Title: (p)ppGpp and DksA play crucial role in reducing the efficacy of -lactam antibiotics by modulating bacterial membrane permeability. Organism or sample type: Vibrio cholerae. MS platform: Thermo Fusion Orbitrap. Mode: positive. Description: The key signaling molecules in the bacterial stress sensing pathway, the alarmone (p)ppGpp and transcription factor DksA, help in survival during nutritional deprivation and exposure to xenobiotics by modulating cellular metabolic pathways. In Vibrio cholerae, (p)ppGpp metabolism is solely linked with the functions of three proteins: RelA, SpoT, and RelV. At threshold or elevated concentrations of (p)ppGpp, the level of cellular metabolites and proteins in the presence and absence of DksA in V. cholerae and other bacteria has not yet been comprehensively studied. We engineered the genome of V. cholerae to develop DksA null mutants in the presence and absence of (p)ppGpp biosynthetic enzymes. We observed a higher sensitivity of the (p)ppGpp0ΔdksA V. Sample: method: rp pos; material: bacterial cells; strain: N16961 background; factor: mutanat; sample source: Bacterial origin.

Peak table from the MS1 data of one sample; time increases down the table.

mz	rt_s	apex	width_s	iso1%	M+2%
311.256	524	7.4e3	41	-	-
282.279	524	7.4e3	206	-	-
479.143	524	7.3e3	9	-	-
88.969	524	6.6e3	28	-	-
102.009	524	6.6e3	66	-	-
128.107	524	6.1e3	27	-	-
103.006	524	6.1e3	30	-	-
203.107	526	4.0e4	7	-	-
225.110	526	3.3e4	9	-	-
331.209	526	2.0e4	7	-	-
123.081	526	1.2e4	101	-	-
109.065	526	1.2e4	19	-	-
225.148	526	1.0e4	21	-	-
203.128	526	1.0e4	21	-	-
133.959	526	8.3e3	82	-	-
207.159	527	2.5e4	9	-	-
221.117	527	1.1e4	25	-	-
253.143	527	8.6e3	14	-	-
175.112	527	6.1e3	32	-	-
183.137	529	2.2e4	23	-	-
151.075	529	1.9e4	16	-	-
205.120	529	1.7e4	12	-	-
197.115	529	1.1e4	67	-	-
233.077	529	8.2e3	34	-	-
318.145	529	7.5e3	60	-	-
216.129	529	7.0e3	55	-	-
281.248	529	5.7e3	32	-	-
137.030	529	5.4e3	12	-	-
207.102	529	5.4e3	27	-	-
239.128	531	2.8e4	14	-	-
136.990	531	2.8e4	117	-	-
291.120	531	2.3e4	9	-	-
137.096	531	1.2e4	90	-	-
134.038	531	6.5e3	46	-	-
183.099	533	4.3e4	7	-	-
197.117	533	3.5e4	7	-	-
294.170	533	3.2e4	11	-	-
155.107	533	3.2e4	53	-	-
214.090	533	2.6e4	7	-	-
316.152	533	2.6e4	5	-	-
181.122	533	1.7e4	32	-	-
177.089	533	1.5e4	12	-	-
103.978	533	1.3e4	160	-	-
140.953	533	1.2e4	158	-	-
131.961	533	1.2e4	124	-	-
172.979	533	8.4e3	117	-	-
151.975	533	6.0e3	133	-	-
293.136	535	2.9e4	14	-	-
463.288	535	2.9e4	9	-	-
228.232	535	1.5e4	87	-	-
263.125	535	1.0e4	27	-	-
426.262	535	9.4e3	7	-	-
229.143	535	8.6e3	12	-	-
359.211	535	8.2e3	184	-	-
173.079	535	7.3e3	172	-	-
332.280	535	6.3e3	11	-	-
205.143	536	4.0e4	7	-	-
161.094	536	2.2e4	232	-	-
154.956	536	1.5e4	76	-	-
221.117	536	1.0e4	14	-	-
133.962	536	7.2e3	67	-	-
112.076	536	7.0e3	14	-	-
441.152	538	4.0e4	9	-	-
401.160	538	3.6e4	7	-	-
214.180	538	2.9e4	7	-	-
87.044	538	2.7e4	9	-	-
80.948	538	1.9e4	154	-	-
455.131	538	1.6e4	7	-	-
277.105	538	1.5e4	7	-	-
165.091	538	1.1e4	16	-	-
253.144	538	1.1e4	14	-	-
121.017	538	1.0e4	80	-	-
184.058	540	3.2e4	43	-	-
419.170	540	2.7e4	5	-	-
275.125	540	1.7e4	12	-	-
225.148	540	1.3e4	12	-	-
302.144	540	1.1e4	66	-	-
118.094	540	9.4e3	35	-	-
100.112	540	8.5e3	82	-	-
241.084	540	8.4e3	12	-	-
306.300	540	7.1e3	12	-	-
82.945	540	6.9e3	60	-	-
163.988	540	6.1e3	28	-	-
203.107	542	4.1e4	11	-	-
157.084	542	3.3e4	200	-	-
284.228	542	3.1e4	156	-	-
205.988	542	2.6e4	149	-	-
186.222	542	1.5e4	12	-	-
206.102	542	1.2e4	154	-	-
173.985	542	1.1e4	74	-	-
243.099	542	1.1e4	37	-	-
205.122	542	1.0e4	23	-	-
219.138	542	6.3e3	11	-	-
441.298	543	3.8e4	211	-	-
307.116	543	2.3e4	9	-	-
288.253	543	2.2e4	7	-	-
461.236	543	1.1e4	7	-	-
665.495	543	1.0e4	35	-	-
225.089	543	9.1e3	14	-	-
185.081	543	8.8e3	41	-	-
307.151	543	8.5e3	20	-	-
267.159	543	7.0e3	25	-	-
256.079	543	6.4e3	25	-	-
146.081	543	6.1e3	14	-	-
169.122	545	3.5e4	51	-	-
229.120	545	3.4e4	5	-	-
69.070	545	1.7e4	337	-	-
453.188	545	1.3e4	18	-	-
159.982	545	9.3e3	98	-	-
250.201	545	5.7e3	16	-	-
151.112	547	3.8e4	27	-	-
163.079	547	2.7e4	192	-	-
179.104	547	2.4e4	7	-	-
285.191	547	1.7e4	264	-	-
289.274	547	1.3e4	344	-	-
235.130	547	1.0e4	37	-	-
81.053	547	6.7e3	87	-	-
163.039	549	3.6e4	9	-	-
251.128	549	2.5e4	11	-	-
181.050	549	2.1e4	9	-	-
353.266	549	1.3e4	35	-	-
225.196	549	1.2e4	39	-	-
279.120	551	4.1e4	7	-	-
191.164	551	4.0e4	9	-	-
401.160	551	3.0e4	11	-	-
115.112	551	2.4e4	18	-	-
310.207	551	1.9e4	140	-	-
257.078	551	1.6e4	23	-	-
237.149	551	1.3e4	20	-	-
288.181	551	1.2e4	14	-	-
442.155	551	1.1e4	27	-	-
251.164	551	1.1e4	28	-	-
259.131	551	7.7e3	11	-	-
193.122	552	3.2e4	21	-	-
225.110	552	2.8e4	12	-	-
452.277	552	2.5e4	11	-	-
293.136	552	2.5e4	18	-	-
189.127	552	8.1e3	14	-	-
394.347	552	7.6e3	66	-	-
195.102	554	4.2e4	7	-	-
305.136	554	2.5e4	14	-	-
187.133	554	1.9e4	30	-	-
113.107	554	1.8e4	241	-	-
255.099	554	1.4e4	7	-	-
215.105	554	1.4e4	23	-	-
233.117	554	1.2e4	9	-	-
161.096	554	1.0e4	32	-	-
489.231	556	3.8e4	7	-	-
243.196	556	3.3e4	7	-	-
484.275	556	2.0e4	7	-	-
299.124	556	1.6e4	9	-	-
241.180	556	1.4e4	18	-	-
426.161	556	1.1e4	7	-	-
88.991	556	9.9e3	158	-	-
81.017	556	9.0e3	138	-	-
229.180	556	8.7e3	28	-	-
151.148	556	7.6e3	11	-	-
179.143	558	4.2e4	11	-	-
241.141	558	3.9e4	7	-	-
150.113	558	3.3e4	67	-	-
185.096	558	2.2e4	9	-	-
121.101	558	1.5e4	39	-	-
231.100	558	1.5e4	21	-	-
207.138	558	1.2e4	46	-	-
261.146	559	4.1e4	9	-	-
217.120	559	4.1e4	7	-	-
135.081	559	3.8e4	9	-	-
245.115	559	3.4e4	7	-	-
393.298	559	2.6e4	16	-	-
205.122	559	2.2e4	11	-	-
174.128	559	1.1e4	51	-	-
120.020	559	1.1e4	188	-	-
218.028	559	6.7e3	11	-	-
504.306	561	4.3e4	19	29	-
442.301	561	1.3e4	113	-	-
371.163	561	8.4e3	9	-	-
267.159	563	3.7e4	7	-	-
177.127	563	2.5e4	11	-	-
526.288	563	1.5e4	11	-	-
483.272	563	1.4e4	12	-	-
257.151	563	9.4e3	9	-	-
467.159	565	2.0e4	12	-	-
658.477	566	3.9e4	7	-	-
291.195	566	2.3e4	14	-	-
263.164	566	1.1e4	19	-	-
87.044	570	2.5e4	7	-	-
183.138	570	1.9e4	44	-	-
213.149	570	9.7e3	26	-	-
393.188	570	8.3e3	12	-	-
225.149	572	3.7e4	7	-	-
257.115	572	3.7e4	9	-	-
235.133	572	3.4e4	9	-	-
263.125	572	2.6e4	7	-	-
341.316	572	2.4e4	7	-	-
165.127	572	2.3e4	26	-	-
263.056	572	2.0e4	14	-	-
167.143	572	1.8e4	23	-	-
605.237	573	2.0e4	7	-	-
277.141	573	1.7e4	18	-	-
219.138	573	1.6e4	19	-	-
